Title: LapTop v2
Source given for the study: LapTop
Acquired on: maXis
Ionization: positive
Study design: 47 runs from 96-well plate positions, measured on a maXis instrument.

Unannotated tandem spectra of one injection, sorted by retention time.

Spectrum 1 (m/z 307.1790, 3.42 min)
++++ [above 50% of base peak]: 289.141. +++ [20-50%]: 104.049, 122.029, 147.073, 153.149, 163.034, 206.973, 211.070, 233.993, 291.165.

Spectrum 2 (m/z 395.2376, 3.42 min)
++++ [above 50% of base peak]: 108.075, 120.070, 121.065, 132.881, 143.094, 164.125, 193.112, 199.076, 348.194, 393.207.

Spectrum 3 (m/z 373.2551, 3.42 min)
++++ [above 50% of base peak]: 109.100, 119.085, 133.100, 135.116, 151.112, 175.148, 193.160. +++ [20-50%]: 105.069, 194.164, 211.168.

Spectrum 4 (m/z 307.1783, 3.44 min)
++++ [above 50% of base peak]: 181.059, 289.145. +++ [20-50%]: 98.983, 108.993, 142.029, 149.089, 157.109, 163.108, 205.125, 214.094.

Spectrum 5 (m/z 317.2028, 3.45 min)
++++ [above 50% of base peak]: 107.050. ++ [5-20%]: 105.069, 132.060, 133.068, 139.042, 145.066, 147.080, 165.021, 167.035, 212.079.

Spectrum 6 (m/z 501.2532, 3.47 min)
++++ [above 50% of base peak]: 152.083, 181.051, 297.139, 311.146, 458.240. +++ [20-50%]: 192.089, 307.152, 311.179, 341.133, 415.262.

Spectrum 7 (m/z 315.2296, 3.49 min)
++++ [above 50% of base peak]: 107.049. +++ [20-50%]: 105.033, 107.083, 133.068, 165.073, 168.140, 176.115, 186.145, 212.163, 237.159.

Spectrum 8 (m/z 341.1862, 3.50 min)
++++ [above 50% of base peak]: 181.049. +++ [20-50%]: 140.045, 165.072. ++ [5-20%]: 108.075, 138.034, 142.031, 153.053, 158.078, 175.117, 339.184.

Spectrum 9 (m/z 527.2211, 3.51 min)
++++ [above 50% of base peak]: 181.050. +++ [20-50%]: 182.053, 185.081. ++ [5-20%]: 125.060, 153.055, 154.062, 283.149, 325.095. + [below 5%]: 123.044, 199.062.

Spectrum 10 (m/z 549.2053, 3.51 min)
++++ [above 50% of base peak]: 109.099, 131.042, 181.049, 265.146, 267.164, 279.157, 307.152, 365.163, 533.325, 547.177.

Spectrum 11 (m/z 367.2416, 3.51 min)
++++ [above 50% of base peak]: 349.197, 365.193. +++ [20-50%]: 109.061, 121.105, 135.080, 145.099, 186.059, 186.113, 193.082, 202.087.

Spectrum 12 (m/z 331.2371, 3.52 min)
++++ [above 50% of base peak]: 105.033, 121.102, 133.099, 151.076, 153.075, 157.042, 197.056, 221.078, 243.049, 287.080.

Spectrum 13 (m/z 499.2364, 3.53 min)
++++ [above 50% of base peak]: 107.049, 137.059, 149.057, 151.038, 185.078, 257.098. +++ [20-50%]: 137.102, 258.090, 259.082, 497.240.

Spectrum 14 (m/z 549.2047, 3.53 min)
++++ [above 50% of base peak]: 137.056, 181.051, 291.122, 307.154. +++ [20-50%]: 123.041, 160.107, 219.083, 283.150, 365.091, 365.137.

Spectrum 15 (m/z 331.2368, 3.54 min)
++++ [above 50% of base peak]: 119.071, 121.034, 141.073, 168.051, 169.094, 171.096, 226.092, 226.127, 316.196, 329.195.

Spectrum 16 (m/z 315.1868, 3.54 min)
++++ [above 50% of base peak]: 107.050. +++ [20-50%]: 133.064, 219.080. ++ [5-20%]: 105.068, 149.060, 151.037, 165.070, 166.080, 190.073, 237.088.

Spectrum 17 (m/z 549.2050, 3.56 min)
++++ [above 50% of base peak]: 181.051, 182.056, 291.116, 365.129. +++ [20-50%]: 220.032, 307.155, 365.189, 366.139, 366.200, 367.205.

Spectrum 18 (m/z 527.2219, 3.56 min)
++++ [above 50% of base peak]: 181.049. ++ [5-20%]: 125.060, 137.096, 140.046, 142.028, 153.055, 154.061, 161.097, 182.053, 185.081.

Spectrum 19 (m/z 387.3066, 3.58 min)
++++ [above 50% of base peak]: 205.131. +++ [20-50%]: 178.120. ++ [5-20%]: 206.134. + [below 5%]: 179.125, 207.134.

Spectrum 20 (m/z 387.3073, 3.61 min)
++++ [above 50% of base peak]: 205.131. ++ [5-20%]: 178.120, 206.133. + [below 5%]: 123.046, 150.064, 179.122, 183.090, 233.077.

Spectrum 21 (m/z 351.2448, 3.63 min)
++++ [above 50% of base peak]: 105.072, 333.162, 333.205, 349.159. +++ [20-50%]: 129.069, 141.070, 197.129, 207.133, 227.115, 235.098.

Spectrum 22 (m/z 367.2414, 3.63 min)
++++ [above 50% of base peak]: 251.126, 365.194. +++ [20-50%]: 119.088, 167.067, 177.061, 185.115, 221.057, 252.129, 319.163, 349.202.

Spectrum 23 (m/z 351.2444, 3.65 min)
++++ [above 50% of base peak]: 235.096, 251.126, 349.167. +++ [20-50%]: 121.065, 121.148, 153.046, 171.096, 210.069, 332.227, 333.204.

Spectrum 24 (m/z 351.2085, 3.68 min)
++++ [above 50% of base peak]: 351.213. +++ [20-50%]: 235.095. ++ [5-20%]: 106.065, 123.081, 131.085, 225.043, 261.208, 277.105, 293.168, 349.187.

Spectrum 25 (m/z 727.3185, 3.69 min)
++++ [above 50% of base peak]: 725.240. +++ [20-50%]: 167.072, 195.096, 199.119, 351.218, 367.212, 380.238, 387.233. ++ [5-20%]: 257.147, 293.221.

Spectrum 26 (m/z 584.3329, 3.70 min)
++++ [above 50% of base peak]: 184.074. +++ [20-50%]: 161.062, 181.050, 211.087, 581.345, 581.378, 582.367. ++ [5-20%]: 125.060, 137.061, 153.057.

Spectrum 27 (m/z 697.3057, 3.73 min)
++++ [above 50% of base peak]: 181.049, 695.240, 695.399. +++ [20-50%]: 107.049, 117.071, 151.039, 183.116, 237.163, 263.165, 423.127.

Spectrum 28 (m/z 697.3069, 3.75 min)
++++ [above 50% of base peak]: 181.049. +++ [20-50%]: 121.101, 182.049, 207.100, 232.147, 291.157, 307.104, 323.151, 327.103, 695.238.

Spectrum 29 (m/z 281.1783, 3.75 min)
++++ [above 50% of base peak]: 107.050. +++ [20-50%]: 105.070, 115.053, 129.067, 133.064, 145.066, 147.079, 161.095, 187.113. ++ [5-20%]: 103.056.

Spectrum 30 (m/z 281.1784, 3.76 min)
++++ [above 50% of base peak]: 107.048. +++ [20-50%]: 105.072, 133.063, 145.065, 147.081, 177.060. ++ [5-20%]: 115.052, 147.104, 159.114, 187.111.
